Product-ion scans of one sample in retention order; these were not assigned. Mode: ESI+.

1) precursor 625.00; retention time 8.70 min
89.0601 <86>; 105.0704 <436>; 121.0652 <113>; 133.0870 <183>; 177.1127 <91>; 423.2001 <150>; 474.2519 <654>; 474.7542 <318>; 475.2559 <98>; 493.2558 <83>; 496.2651 <994>; 496.7668 <534>; 497.2689 <164>; 511.2528 <375>; 512.2557 <92>; 562.3043 <129>; 584.3172 <1000>; 584.8193 <611>; 585.3207 <220>; 606.3301 <169>; 606.8326 <111>; 613.3415 <94>

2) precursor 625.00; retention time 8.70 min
89.0602 <67>; 105.0705 <323>; 121.0655 <85>; 133.0871 <129>; 177.1131 <67>; 423.2002 <76>; 474.2516 <238>; 474.7539 <120>; 493.2574 <93>; 493.7590 <47>; 496.2651 <1000>; 496.7669 <577>; 497.2686 <180>; 511.2527 <238>; 512.2554 <58>; 584.3174 <573>; 584.8194 <351>; 585.3208 <130>; 606.3308 <257>; 606.8323 <162>; 607.3348 <61>; 613.3411 <69>

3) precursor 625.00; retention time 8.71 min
89.0601 <53>; 105.0702 <260>; 121.0651 <70>; 133.0868 <100>; 177.1128 <53>; 474.2510 <84>; 474.7525 <42>; 493.2557 <83>; 493.7581 <43>; 496.2648 <1000>; 496.7673 <475>; 497.2695 <153>; 511.2521 <175>; 512.2548 <44>; 518.2780 <71>; 584.3166 <297>; 584.8187 <181>; 585.3200 <65>; 606.3297 <337>; 606.8317 <218>; 607.3328 <75>; 613.3408 <56>

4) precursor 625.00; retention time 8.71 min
89.0602 <44>; 105.0703 <217>; 121.0652 <61>; 133.0870 <84>; 177.1129 <46>; 298.3477 <46>; 493.2562 <69>; 493.7587 <35>; 496.2642 <1000>; 496.7661 <503>; 497.2661 <130>; 511.2527 <151>; 512.2551 <38>; 518.2776 <157>; 518.7798 <85>; 584.3169 <141>; 584.8187 <83>; 606.3300 <378>; 606.8320 <250>; 607.3336 <90>; 613.3412 <46>; 614.3220 <43>

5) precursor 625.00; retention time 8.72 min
89.0601 <69>; 105.0703 <342>; 121.0653 <101>; 133.0867 <137>; 177.1127 <71>; 298.3477 <131>; 493.2562 <87>; 496.2648 <1000>; 496.7666 <568>; 497.2679 <169>; 511.2524 <275>; 512.2553 <66>; 518.2776 <603>; 518.7794 <329>; 519.2813 <103>; 584.3172 <110>; 584.8193 <66>; 606.3299 <662>; 606.8317 <433>; 607.3335 <162>; 613.3407 <72>; 614.3217 <73>

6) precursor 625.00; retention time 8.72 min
89.0602 <70>; 105.0704 <333>; 121.0654 <101>; 133.0868 <136>; 177.1129 <69>; 298.3478 <162>; 423.1998 <71>; 493.2570 <54>; 496.2648 <654>; 496.7669 <345>; 497.2681 <107>; 511.2524 <282>; 512.2558 <71>; 515.2697 <74>; 518.2778 <1000>; 518.7795 <579>; 519.2812 <183>; 606.3303 <536>; 606.8317 <339>; 607.3336 <126>; 613.3416 <63>; 614.3209 <62>

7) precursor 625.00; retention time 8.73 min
89.0602 <116>; 105.0704 <303>; 121.0653 <75>; 133.0869 <99>; 177.1134 <49>; 298.3484 <91>; 423.2016 <52>; 496.2664 <244>; 496.7691 <128>; 497.2706 <38>; 511.2542 <167>; 512.2567 <40>; 515.2711 <67>; 518.2796 <1000>; 518.7812 <569>; 519.2833 <167>; 519.7855 <45>; 526.2654 <45>; 540.2925 <38>; 606.3326 <233>; 606.8345 <146>; 607.3362 <51>

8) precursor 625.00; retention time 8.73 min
89.0601 <49>; 105.0704 <219>; 121.0652 <72>; 133.0867 <90>; 177.1125 <46>; 298.3478 <64>; 423.2003 <54>; 496.2646 <116>; 496.7669 <58>; 511.2522 <174>; 512.2552 <42>; 515.2692 <78>; 515.7714 <44>; 518.2771 <1000>; 518.7800 <594>; 519.2784 <127>; 526.2640 <53>; 540.2905 <112>; 540.7921 <62>; 606.3300 <137>; 606.8318 <86>; 613.3408 <41>

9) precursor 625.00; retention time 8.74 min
89.0601 <42>; 105.0703 <195>; 121.0652 <63>; 133.0868 <81>; 177.1124 <40>; 215.1073 <45>; 423.1996 <41>; 496.2645 <44>; 511.2523 <141>; 515.2691 <63>; 515.7714 <35>; 518.2774 <1000>; 518.7779 <506>; 519.2789 <167>; 519.7829 <39>; 526.2634 <47>; 540.2907 <259>; 540.7920 <148>; 541.2934 <47>; 606.3297 <58>; 606.8318 <37>; 613.3409 <35>

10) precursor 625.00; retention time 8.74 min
89.0599 <60>; 105.0703 <272>; 121.0651 <94>; 133.0868 <121>; 177.1126 <61>; 215.1069 <69>; 423.2002 <50>; 509.2367 <40>; 511.2523 <165>; 512.2557 <40>; 515.2686 <72>; 518.2776 <1000>; 518.7794 <569>; 519.2812 <178>; 519.7830 <46>; 526.2639 <47>; 537.2825 <45>; 540.2908 <759>; 540.7924 <447>; 541.2938 <148>; 606.3304 <41>; 613.3412 <46>

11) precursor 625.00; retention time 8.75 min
89.0599 <53>; 105.0703 <221>; 121.0652 <77>; 133.0869 <101>; 177.1123 <51>; 215.1071 <48>; 269.1547 <33>; 509.2369 <33>; 511.2523 <103>; 515.2692 <36>; 518.2778 <539>; 518.7797 <302>; 519.2811 <90>; 537.2824 <63>; 537.7853 <36>; 540.2910 <1000>; 540.5259 <37>; 540.7925 <608>; 541.2939 <192>; 541.7955 <51>; 548.2770 <52>; 613.3412 <38>

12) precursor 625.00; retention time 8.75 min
89.0600 <45>; 105.0702 <174>; 121.0651 <66>; 133.0867 <85>; 177.1127 <42>; 343.1319 <33>; 511.2522 <63>; 518.2775 <214>; 518.7794 <110>; 519.2803 <35>; 537.2817 <64>; 537.7859 <37>; 540.2903 <1000>; 540.7929 <512>; 541.2903 <167>; 541.7940 <53>; 548.2761 <48>; 562.3036 <70>; 562.8061 <43>

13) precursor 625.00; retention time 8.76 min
89.0600 <36>; 105.0703 <145>; 121.0651 <55>; 133.0866 <71>; 177.1124 <36>; 337.1150 <37>; 343.1323 <42>; 511.2520 <53>; 518.2772 <81>; 518.7795 <44>; 537.2822 <61>; 537.7849 <35>; 540.2908 <1000>; 540.7922 <590>; 541.2938 <173>; 541.7982 <47>; 548.2768 <41>; 562.3036 <161>; 562.8049 <95>; 563.3066 <34>

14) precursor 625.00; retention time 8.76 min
89.0601 <54>; 105.0703 <204>; 121.0651 <80>; 133.0867 <105>; 177.1127 <57>; 187.1123 <80>; 188.1068 <37>; 337.1150 <66>; 343.1319 <82>; 511.2523 <96>; 518.2776 <50>; 537.2828 <74>; 537.7857 <42>; 540.2907 <1000>; 540.5255 <39>; 540.7922 <605>; 541.2933 <197>; 541.7955 <49>; 548.2767 <47>; 562.3036 <512>; 562.8053 <309>; 563.3066 <103>

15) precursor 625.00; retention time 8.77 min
89.0602 <63>; 105.0703 <232>; 121.0652 <94>; 133.0870 <119>; 177.1125 <60>; 187.1122 <148>; 188.1079 <47>; 315.1956 <56>; 337.1154 <89>; 343.1320 <107>; 511.2523 <135>; 537.2822 <55>; 540.2907 <790>; 540.7924 <452>; 541.2934 <136>; 559.2952 <64>; 559.8000 <39>; 562.3036 <1000>; 562.8054 <603>; 563.3063 <209>; 563.8082 <53>; 570.2914 <53>

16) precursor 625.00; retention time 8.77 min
89.0601 <47>; 105.0701 <166>; 121.0649 <70>; 133.0868 <95>; 177.1128 <49>; 187.1123 <137>; 315.1958 <50>; 337.1149 <66>; 343.1323 <88>; 511.2520 <109>; 540.2905 <333>; 540.7923 <185>; 541.2938 <59>; 559.2949 <69>; 559.8015 <45>; 562.3038 <1000>; 562.8053 <629>; 563.3065 <214>; 563.8079 <56>; 570.2910 <54>; 584.3168 <75>; 584.8186 <44>

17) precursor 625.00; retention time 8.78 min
89.0602 <41>; 105.0704 <136>; 121.0653 <62>; 133.0869 <80>; 177.1129 <42>; 187.1123 <107>; 315.1961 <40>; 337.1153 <56>; 343.1320 <75>; 511.2522 <89>; 540.2906 <134>; 540.7930 <73>; 559.2953 <61>; 559.7998 <37>; 562.3035 <1000>; 562.8056 <604>; 563.3063 <214>; 563.8096 <46>; 570.2908 <48>; 584.3170 <170>; 584.8188 <100>; 585.3201 <37>

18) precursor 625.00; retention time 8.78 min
89.0600 <45>; 105.0703 <161>; 121.0651 <71>; 133.0869 <93>; 177.1127 <50>; 187.1123 <103>; 315.1960 <41>; 337.1151 <70>; 343.1320 <90>; 509.2371 <46>; 511.2516 <93>; 540.2905 <73>; 559.2953 <66>; 559.8031 <47>; 562.3037 <1000>; 562.8052 <611>; 563.3062 <207>; 563.8075 <54>; 570.2910 <57>; 584.3165 <467>; 584.8187 <289>; 585.3195 <99>

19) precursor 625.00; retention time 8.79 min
89.0598 <58>; 105.0703 <180>; 121.0651 <86>; 133.0869 <114>; 177.1128 <61>; 187.1122 <79>; 337.1152 <79>; 343.1319 <102>; 343.2452 <48>; 509.2367 <68>; 511.2517 <91>; 559.2949 <54>; 562.3035 <874>; 562.8052 <513>; 563.3063 <176>; 570.2914 <53>; 581.3085 <53>; 584.3166 <1000>; 584.8183 <615>; 585.3198 <222>; 585.8207 <58>; 592.3033 <63>

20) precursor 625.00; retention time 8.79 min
89.0602 <44>; 105.0703 <132>; 121.0651 <62>; 133.0868 <86>; 177.1127 <47>; 337.1151 <56>; 343.1319 <73>; 343.2454 <63>; 509.2368 <52>; 511.2521 <58>; 562.3038 <384>; 562.8054 <219>; 563.3066 <75>; 581.3089 <59>; 584.3167 <1000>; 584.5611 <39>; 584.8185 <656>; 585.3198 <234>; 585.8219 <60>; 592.3025 <66>; 606.3300 <97>; 606.8320 <57>

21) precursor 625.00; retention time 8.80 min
89.0600 <37>; 105.0704 <106>; 121.0652 <57>; 133.0868 <73>; 177.1129 <36>; 269.1913 <43>; 337.1152 <44>; 343.1320 <57>; 343.2458 <73>; 509.2368 <44>; 511.2523 <56>; 562.3041 <155>; 562.8056 <89>; 581.3088 <49>; 584.3162 <1000>; 584.8176 <644>; 585.3201 <251>; 585.8251 <55>; 592.3033 <65>; 606.3298 <209>; 606.8318 <133>; 607.3339 <49>

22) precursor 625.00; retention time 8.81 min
89.0600 <53>; 105.0701 <143>; 121.0649 <75>; 133.0865 <99>; 177.1122 <51>; 269.1898 <98>; 337.1144 <52>; 343.1318 <70>; 343.2454 <130>; 509.2363 <70>; 511.2516 <150>; 562.3036 <51>; 584.3160 <889>; 584.8177 <548>; 585.3197 <197>; 585.8206 <51>; 592.3032 <69>; 606.3290 <1000>; 606.8309 <655>; 607.3330 <243>; 607.8348 <64>; 614.3163 <83>

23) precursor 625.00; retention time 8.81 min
89.0600 <40>; 105.0702 <108>; 121.0652 <59>; 133.0869 <80>; 177.1125 <39>; 269.1904 <67>; 343.1320 <46>; 343.2455 <74>; 509.2369 <61>; 511.2521 <160>; 512.2552 <40>; 584.3167 <398>; 584.8185 <244>; 585.3201 <90>; 603.3221 <46>; 606.3296 <1000>; 606.5786 <38>; 606.8315 <662>; 607.3333 <248>; 607.8353 <64>; 614.3171 <87>; 614.8176 <46>

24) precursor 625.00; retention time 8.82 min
89.0603 <38>; 105.0704 <96>; 121.0653 <56>; 133.0871 <72>; 177.1125 <39>; 269.1908 <51>; 343.1321 <41>; 343.2455 <48>; 509.2370 <66>; 511.2518 <212>; 512.2556 <54>; 584.3169 <191>; 584.8186 <115>; 585.3208 <41>; 603.3207 <45>; 606.3300 <1000>; 606.5787 <38>; 606.8320 <657>; 607.3337 <246>; 607.8350 <64>; 614.3171 <92>; 614.8187 <53>

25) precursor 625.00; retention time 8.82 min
89.0602 <47>; 105.0704 <108>; 121.0653 <64>; 133.0866 <91>; 177.1123 <44>; 269.1913 <40>; 327.1576 <68>; 343.1323 <40>; 351.1794 <42>; 509.2368 <87>; 511.2522 <342>; 512.2554 <82>; 584.3165 <99>; 584.8188 <57>; 603.3221 <44>; 603.8475 <38>; 606.3298 <1000>; 606.8318 <649>; 607.3338 <240>; 607.8355 <66>; 614.3174 <90>; 614.8195 <54>

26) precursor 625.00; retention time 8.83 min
89.0600 <70>; 105.0703 <159>; 121.0652 <94>; 128.0623 <64>; 133.0868 <134>; 143.0857 <61>; 144.0783 <51>; 177.1128 <67>; 213.1276 <50>; 327.1575 <162>; 343.1320 <52>; 351.1791 <66>; 509.2369 <142>; 511.2519 <650>; 512.2554 <157>; 584.3168 <65>; 606.3299 <1000>; 606.8317 <646>; 607.3333 <234>; 607.8352 <63>; 614.3180 <100>; 614.8203 <61>

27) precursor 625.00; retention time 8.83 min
89.0601 <79>; 105.0703 <188>; 121.0654 <120>; 128.0623 <110>; 133.0869 <175>; 143.0854 <113>; 144.0782 <62>; 166.0898 <61>; 177.1128 <92>; 195.1176 <66>; 213.1280 <88>; 269.1547 <60>; 327.1573 <303>; 351.1800 <76>; 423.1994 <63>; 509.2374 <168>; 511.2521 <1000>; 512.2562 <240>; 606.3300 <755>; 606.8317 <481>; 607.3337 <182>; 614.3203 <94>

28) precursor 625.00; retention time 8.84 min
89.0601 <78>; 105.0702 <179>; 121.0652 <106>; 128.0624 <126>; 133.0868 <168>; 143.0858 <136>; 165.0719 <65>; 166.0895 <53>; 177.1127 <84>; 195.1168 <78>; 213.1283 <95>; 327.1576 <352>; 328.1609 <63>; 351.1802 <58>; 423.1999 <69>; 509.2367 <132>; 511.2520 <1000>; 512.2559 <240>; 513.2594 <52>; 606.3300 <364>; 606.8318 <220>; 607.3329 <93>

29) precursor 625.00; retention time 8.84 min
89.0600 <76>; 105.0703 <176>; 121.0652 <109>; 128.0622 <125>; 133.0869 <155>; 143.0855 <131>; 165.0722 <68>; 166.0891 <57>; 177.1125 <85>; 185.1326 <51>; 195.1171 <73>; 213.1278 <93>; 269.1543 <50>; 327.1573 <359>; 328.1611 <60>; 387.2709 <57>; 423.2002 <72>; 509.2365 <118>; 511.2518 <1000>; 512.2552 <244>; 606.3301 <164>; 606.8305 <93>

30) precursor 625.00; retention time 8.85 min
89.0604 <83>; 105.0702 <181>; 121.0650 <107>; 128.0623 <134>; 133.0868 <161>; 143.0859 <132>; 144.0792 <74>; 165.0719 <64>; 166.0896 <57>; 177.1124 <83>; 185.1325 <52>; 195.1172 <67>; 213.1280 <99>; 269.1548 <52>; 327.1576 <360>; 328.1612 <63>; 387.2717 <139>; 423.1997 <72>; 509.2370 <112>; 511.2523 <1000>; 512.2559 <247>; 606.3300 <69>

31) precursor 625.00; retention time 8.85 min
89.0601 <81>; 105.0702 <171>; 121.0651 <94>; 128.0621 <114>; 133.0871 <163>; 143.0857 <100>; 144.0782 <58>; 165.0725 <59>; 166.0896 <54>; 177.1129 <84>; 195.1164 <57>; 213.1280 <79>; 269.1546 <55>; 327.1573 <329>; 386.2307 <59>; 387.2719 <289>; 388.2758 <56>; 423.1998 <69>; 487.3255 <63>; 509.2368 <118>; 511.2523 <1000>; 512.2558 <242>

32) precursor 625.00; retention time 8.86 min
89.0600 <71>; 105.0701 <151>; 121.0654 <90>; 128.0621 <97>; 133.0870 <157>; 143.0856 <75>; 144.0779 <53>; 166.0893 <51>; 177.1129 <76>; 201.0471 <49>; 213.1286 <55>; 327.1576 <290>; 328.1600 <53>; 386.2305 <61>; 387.2722 <464>; 388.2758 <88>; 437.2164 <82>; 487.3250 <65>; 509.2366 <136>; 511.2519 <1000>; 512.2559 <244>; 513.2595 <50>

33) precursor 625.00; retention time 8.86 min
89.0603 <56>; 105.0702 <115>; 121.0653 <71>; 127.0553 <42>; 128.0621 <86>; 133.0869 <122>; 143.0855 <56>; 144.0783 <43>; 177.1131 <57>; 201.0461 <46>; 213.1278 <44>; 327.1573 <302>; 328.1604 <49>; 386.2307 <44>; 387.2719 <526>; 388.2755 <102>; 437.2158 <119>; 487.3241 <59>; 509.2372 <130>; 511.2518 <1000>; 512.2559 <252>; 513.2587 <48>

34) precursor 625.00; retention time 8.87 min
84.9599 <80>; 89.0596 <119>; 91.0548 <39>; 105.0703 <119>; 121.0651 <53>; 127.0549 <40>; 128.0620 <109>; 131.0854 <44>; 133.0867 <117>; 143.0861 <54>; 177.1134 <51>; 327.1577 <393>; 328.1611 <65>; 351.1813 <45>; 387.2728 <544>; 388.2769 <107>; 437.2165 <175>; 487.3253 <53>; 509.2377 <118>; 511.2533 <1000>; 512.2568 <242>; 513.2606 <44>

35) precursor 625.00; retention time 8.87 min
89.0601 <39>; 105.0701 <73>; 115.0548 <38>; 121.0650 <39>; 127.0545 <45>; 128.0621 <114>; 133.0869 <76>; 143.0857 <56>; 177.1125 <40>; 291.1609 <41>; 327.1574 <438>; 328.1604 <78>; 351.1801 <53>; 387.2721 <435>; 388.2755 <84>; 437.2151 <229>; 438.2194 <49>; 487.3237 <62>; 509.2364 <110>; 511.2521 <1000>; 512.2557 <247>; 513.2584 <45>

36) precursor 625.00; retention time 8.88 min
105.0705 <67>; 115.0549 <49>; 127.0546 <50>; 128.0623 <143>; 131.0856 <42>; 133.0874 <73>; 143.0857 <72>; 226.0979 <42>; 291.1610 <40>; 327.1570 <526>; 328.1604 <101>; 333.1467 <49>; 351.1796 <64>; 387.2718 <346>; 388.2755 <65>; 437.2154 <316>; 438.2191 <66>; 487.3247 <66>; 509.2367 <108>; 511.2518 <1000>; 512.2554 <236>; 513.2587 <46>

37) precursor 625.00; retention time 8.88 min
105.0701 <72>; 115.0547 <65>; 127.0542 <60>; 128.0622 <176>; 133.0875 <76>; 143.0859 <91>; 226.0976 <48>; 291.1613 <45>; 317.2108 <46>; 327.1573 <691>; 328.1606 <125>; 333.1477 <83>; 351.1792 <75>; 387.2722 <254>; 388.2763 <52>; 437.2153 <415>; 438.2189 <89>; 487.3248 <83>; 509.2365 <104>; 511.2520 <1000>; 512.2558 <245>; 513.2587 <48>

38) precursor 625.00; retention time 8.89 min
105.0704 <83>; 115.0548 <90>; 127.0546 <78>; 128.0623 <209>; 129.0691 <66>; 133.0869 <71>; 143.0860 <117>; 155.0867 <60>; 165.0707 <67>; 226.0973 <54>; 231.1391 <55>; 327.1576 <854>; 328.1605 <156>; 333.1479 <120>; 351.1803 <91>; 387.2723 <185>; 437.2152 <527>; 438.2190 <115>; 487.3253 <103>; 509.2369 <103>; 511.2521 <1000>; 512.2557 <243>

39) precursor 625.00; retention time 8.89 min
105.0701 <86>; 115.0546 <105>; 127.0546 <83>; 128.0621 <230>; 129.0693 <92>; 133.0873 <78>; 143.0853 <124>; 155.0862 <82>; 165.0707 <100>; 199.1124 <89>; 283.2636 <113>; 327.1571 <953>; 328.1605 <167>; 333.1472 <130>; 351.1793 <88>; 387.2722 <126>; 437.2148 <629>; 438.2184 <134>; 487.3238 <118>; 509.2371 <87>; 511.2517 <1000>; 512.2548 <238>

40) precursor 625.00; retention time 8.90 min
105.0699 <78>; 115.0550 <100>; 127.0549 <85>; 128.0621 <230>; 129.0692 <92>; 133.0870 <82>; 143.0859 <112>; 155.0860 <102>; 165.0709 <121>; 199.1122 <121>; 283.2636 <347>; 327.1570 <895>; 328.1605 <159>; 333.1470 <113>; 351.1791 <79>; 387.2718 <79>; 402.3586 <72>; 437.2151 <612>; 438.2188 <134>; 487.3235 <113>; 511.2518 <1000>; 512.2552 <239>

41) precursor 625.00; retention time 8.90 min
105.0700 <71>; 115.0543 <81>; 128.0622 <169>; 129.0692 <79>; 133.0877 <70>; 143.0857 <84>; 155.0855 <90>; 165.0708 <113>; 181.1013 <73>; 199.1127 <118>; 283.2637 <649>; 284.2668 <120>; 327.1572 <698>; 328.1608 <124>; 333.1474 <75>; 402.3586 <132>; 431.2981 <107>; 437.2152 <503>; 438.2182 <109>; 487.3243 <108>; 511.2517 <1000>; 512.2556 <240>

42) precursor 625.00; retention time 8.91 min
105.0700 <64>; 115.0547 <66>; 128.0624 <119>; 129.0692 <69>; 143.0853 <62>; 155.0859 <84>; 165.0715 <101>; 166.0800 <60>; 181.1012 <59>; 199.1128 <104>; 283.2637 <838>; 284.2668 <158>; 327.1570 <507>; 328.1603 <95>; 402.3582 <179>; 431.2979 <203>; 437.2150 <382>; 438.2189 <82>; 439.2295 <74>; 487.3240 <87>; 511.2516 <1000>; 512.2554 <244>

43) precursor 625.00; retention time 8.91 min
105.0702 <61>; 115.0547 <52>; 128.0621 <86>; 129.0695 <50>; 133.0874 <61>; 155.0855 <66>; 165.0718 <76>; 199.1130 <74>; 283.2638 <862>; 284.2671 <174>; 327.1571 <348>; 328.1611 <62>; 367.1539 <66>; 402.3583 <180>; 431.2987 <351>; 432.3020 <74>; 437.2154 <288>; 438.2187 <61>; 439.2301 <82>; 487.3240 <81>; 511.2520 <1000>; 512.2561 <252>

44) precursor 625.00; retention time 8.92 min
105.0704 <66>; 128.0628 <58>; 133.0882 <61>; 199.1122 <49>; 201.0475 <44>; 279.0945 <46>; 283.2641 <682>; 284.2669 <131>; 327.1574 <219>; 351.1805 <50>; 367.1541 <61>; 402.3585 <152>; 431.2990 <529>; 432.3020 <107>; 437.2159 <240>; 438.2182 <45>; 439.2311 <92>; 487.3248 <74>; 511.2521 <1000>; 512.2562 <234>; 513.2594 <51>; 597.2900 <47>

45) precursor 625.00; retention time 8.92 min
105.0702 <64>; 128.0624 <54>; 133.0866 <58>; 201.0469 <43>; 270.3157 <48>; 279.0948 <47>; 283.2639 <479>; 284.2662 <83>; 299.1652 <40>; 327.1574 <126>; 351.1799 <48>; 367.1537 <50>; 402.3578 <101>; 431.2985 <672>; 432.3014 <141>; 437.2153 <205>; 439.2306 <98>; 487.3239 <63>; 511.2518 <1000>; 512.2556 <240>; 513.2609 <50>; 597.2886 <62>

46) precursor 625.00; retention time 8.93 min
105.0705 <75>; 128.0624 <55>; 133.0871 <62>; 201.0475 <53>; 270.3164 <89>; 279.0949 <59>; 283.2638 <279>; 327.0782 <63>; 327.1572 <71>; 351.1793 <48>; 357.1500 <60>; 367.1545 <48>; 402.3584 <64>; 431.2984 <752>; 432.3020 <155>; 437.2153 <195>; 439.2301 <96>; 487.3243 <62>; 511.2519 <1000>; 512.2554 <240>; 513.2593 <53>; 597.2882 <84>

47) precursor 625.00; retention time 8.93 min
105.0702 <73>; 128.0618 <62>; 133.0874 <68>; 201.0471 <66>; 270.3166 <130>; 279.0938 <64>; 283.2638 <151>; 295.1707 <48>; 327.0790 <77>; 327.1586 <50>; 351.1797 <51>; 357.1502 <86>; 431.2984 <721>; 432.3020 <151>; 437.2157 <194>; 439.2307 <107>; 487.3233 <49>; 509.2389 <51>; 511.2516 <1000>; 512.2557 <231>; 513.2584 <50>; 597.2896 <130>

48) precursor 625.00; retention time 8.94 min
84.9597 <53>; 105.0699 <77>; 128.0618 <78>; 133.0872 <63>; 201.0462 <59>; 210.0870 <54>; 270.3157 <144>; 279.0946 <73>; 283.2634 <68>; 327.0795 <86>; 337.1779 <76>; 357.1493 <121>; 431.2979 <562>; 432.3013 <109>; 437.2154 <227>; 439.2316 <140>; 487.3259 <48>; 511.2516 <1000>; 512.2554 <241>; 513.2585 <59>; 597.2892 <163>; 598.2924 <50>

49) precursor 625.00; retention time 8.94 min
84.9601 <63>; 105.0699 <82>; 128.0623 <83>; 133.0869 <65>; 201.0469 <88>; 210.0874 <63>; 270.3160 <131>; 279.0947 <76>; 319.1632 <58>; 327.0783 <74>; 337.1783 <199>; 351.1324 <62>; 357.1487 <151>; 431.2982 <372>; 432.3010 <71>; 437.2148 <249>; 439.2312 <182>; 441.2279 <66>; 511.2518 <1000>; 512.2551 <233>; 597.2893 <224>; 598.2932 <61>

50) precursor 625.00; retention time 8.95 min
84.9602 <67>; 105.0704 <95>; 128.0625 <85>; 201.0466 <78>; 210.0867 <83>; 270.3159 <111>; 279.0937 <76>; 319.1660 <99>; 337.1779 <486>; 338.1810 <86>; 351.1306 <72>; 357.1479 <190>; 431.2980 <225>; 437.2155 <301>; 439.2304 <351>; 440.2337 <71>; 441.2276 <96>; 475.3245 <77>; 511.2516 <1000>; 512.2557 <224>; 597.2888 <248>; 598.2914 <75>

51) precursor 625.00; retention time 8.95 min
105.0702 <98>; 128.0622 <81>; 189.0907 <103>; 201.0468 <105>; 210.0875 <108>; 270.3167 <82>; 279.0945 <94>; 285.1852 <115>; 319.1660 <121>; 337.1779 <1000>; 338.1818 <209>; 357.1481 <212>; 431.2981 <160>; 437.2159 <336>; 439.2307 <743>; 440.2348 <156>; 441.2282 <121>; 475.3240 <182>; 511.2518 <981>; 512.2553 <238>; 597.2893 <309>; 598.2936 <92>

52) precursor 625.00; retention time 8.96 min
105.0697 <57>; 128.0619 <59>; 189.0909 <102>; 201.0469 <53>; 210.0877 <78>; 279.0941 <56>; 281.1908 <52>; 285.1852 <112>; 319.1656 <72>; 337.1777 <1000>; 338.1813 <204>; 357.1478 <119>; 431.2978 <65>; 437.2149 <197>; 439.2302 <845>; 440.2343 <184>; 441.2277 <76>; 475.3239 <211>; 511.2519 <546>; 512.2550 <130>; 597.2884 <220>; 598.2922 <61>

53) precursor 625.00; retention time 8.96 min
128.0625 <50>; 189.0916 <97>; 210.0872 <65>; 229.1232 <51>; 233.1547 <58>; 281.1914 <59>; 285.1855 <104>; 319.1672 <45>; 327.1561 <48>; 337.1779 <915>; 338.1819 <190>; 357.1478 <81>; 437.2154 <130>; 439.2307 <1000>; 440.2340 <217>; 441.2329 <65>; 475.3245 <256>; 476.3292 <56>; 511.2523 <343>; 512.2567 <78>; 597.2888 <172>; 598.2924 <49>

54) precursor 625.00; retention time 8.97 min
128.0624 <42>; 189.0910 <78>; 210.0866 <52>; 229.1235 <38>; 233.1550 <57>; 281.1908 <59>; 285.1855 <85>; 327.1567 <56>; 332.3322 <38>; 337.1780 <712>; 338.1816 <146>; 357.1479 <46>; 437.2158 <80>; 439.2306 <1000>; 440.2342 <218>; 441.2346 <46>; 475.3242 <246>; 476.3273 <54>; 511.2518 <190>; 512.2557 <45>; 597.2892 <131>; 598.2927 <38>

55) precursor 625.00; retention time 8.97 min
91.0544 <56>; 128.0622 <40>; 189.0911 <55>; 210.0868 <42>; 233.1545 <56>; 240.2695 <58>; 281.1910 <56>; 285.1858 <63>; 293.1760 <37>; 327.1572 <76>; 332.3319 <120>; 337.1781 <513>; 338.1816 <105>; 357.1478 <35>; 437.2161 <60>; 439.2307 <1000>; 440.2343 <218>; 441.2362 <41>; 475.3248 <226>; 476.3277 <49>; 511.2520 <120>; 597.2891 <107>

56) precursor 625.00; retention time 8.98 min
91.0546 <113>; 128.0621 <47>; 189.0916 <42>; 210.0874 <40>; 233.1548 <61>; 240.2692 <136>; 281.1907 <57>; 285.1850 <43>; 293.1756 <38>; 327.1567 <102>; 332.3316 <320>; 333.3350 <74>; 337.1776 <368>; 338.1810 <71>; 437.2150 <49>; 439.2303 <1000>; 440.2342 <220>; 441.2356 <37>; 475.3243 <193>; 476.3275 <42>; 511.2517 <88>; 597.2885 <97>

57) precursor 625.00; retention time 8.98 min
91.0545 <179>; 128.0623 <56>; 210.0874 <39>; 233.1545 <60>; 240.2692 <230>; 241.2722 <40>; 281.1909 <48>; 293.1758 <35>; 327.1568 <133>; 332.3318 <570>; 333.3351 <138>; 337.1778 <248>; 338.1814 <48>; 343.2250 <37>; 437.2157 <45>; 439.2307 <1000>; 439.4428 <35>; 440.2341 <215>; 441.2365 <36>; 475.3245 <165>; 511.2519 <77>; 597.2890 <93>

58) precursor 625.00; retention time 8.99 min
91.0546 <256>; 128.0624 <67>; 143.0858 <41>; 205.1592 <37>; 210.0870 <37>; 233.1547 <61>; 240.2692 <340>; 241.2725 <58>; 281.1913 <44>; 284.3321 <38>; 327.1571 <175>; 332.3319 <798>; 333.3352 <202>; 337.1778 <168>; 343.2250 <68>; 357.1476 <35>; 437.2163 <47>; 439.2307 <1000>; 440.2343 <218>; 475.3241 <122>; 511.2520 <81>; 597.2886 <97>

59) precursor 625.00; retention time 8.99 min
91.0544 <294>; 128.0623 <81>; 143.0853 <50>; 205.1587 <36>; 210.0870 <37>; 233.1548 <59>; 240.2690 <390>; 241.2721 <64>; 284.3318 <108>; 327.1567 <229>; 328.1598 <40>; 332.3315 <931>; 333.3347 <226>; 337.1775 <97>; 343.2253 <109>; 357.1483 <51>; 437.2154 <53>; 439.2303 <1000>; 440.2340 <216>; 475.3244 <87>; 511.2521 <93>; 597.2886 <110>

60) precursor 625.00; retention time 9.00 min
91.0545 <271>; 128.0623 <98>; 143.0855 <73>; 210.0871 <45>; 233.1553 <62>; 240.2694 <367>; 241.2729 <65>; 284.3320 <213>; 327.1573 <302>; 328.1613 <58>; 332.3318 <872>; 333.3352 <209>; 337.1774 <49>; 343.2248 <146>; 357.1478 <70>; 437.2153 <69>; 439.2307 <1000>; 440.2343 <214>; 475.3235 <56>; 511.2526 <108>; 519.3504 <60>; 597.2891 <120>

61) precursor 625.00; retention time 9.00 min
91.0548 <232>; 105.0704 <61>; 128.0624 <138>; 141.0703 <56>; 143.0859 <104>; 157.1012 <76>; 233.1562 <69>; 240.2697 <271>; 284.3320 <323>; 285.3360 <65>; 327.1569 <445>; 328.1602 <81>; 332.3317 <667>; 333.3352 <156>; 343.2252 <177>; 357.1476 <92>; 437.2155 <94>; 439.2306 <1000>; 440.2347 <222>; 511.2517 <109>; 519.3510 <137>; 597.2894 <121>

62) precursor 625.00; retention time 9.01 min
91.0543 <179>; 105.0704 <84>; 128.0622 <190>; 141.0702 <81>; 143.0858 <150>; 157.1011 <121>; 185.1329 <78>; 213.1279 <99>; 240.2688 <161>; 284.3318 <376>; 327.1571 <626>; 328.1608 <117>; 332.3318 <410>; 333.3351 <97>; 343.2248 <161>; 357.1478 <102>; 437.2157 <109>; 439.2305 <1000>; 440.2343 <216>; 511.2515 <105>; 519.3505 <233>; 597.2890 <116>

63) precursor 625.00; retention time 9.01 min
91.0545 <149>; 105.0703 <103>; 115.0546 <92>; 128.0623 <252>; 129.0691 <95>; 141.0703 <117>; 143.0855 <191>; 157.1013 <174>; 185.1329 <104>; 213.1277 <136>; 240.2695 <92>; 284.3318 <348>; 327.1572 <878>; 328.1605 <163>; 332.3318 <218>; 343.2252 <121>; 357.1476 <114>; 437.2150 <120>; 439.2304 <1000>; 440.2340 <218>; 519.3510 <346>; 597.2886 <97>

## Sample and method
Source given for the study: cover crops
Study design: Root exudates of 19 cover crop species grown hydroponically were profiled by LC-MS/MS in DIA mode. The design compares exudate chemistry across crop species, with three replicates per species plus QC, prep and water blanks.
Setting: hydroponic
Material: root exudate
Method: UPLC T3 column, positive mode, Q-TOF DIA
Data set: CoverCrop RootExudates LCMS/MS DIA
Tags: cover crops, root exudates
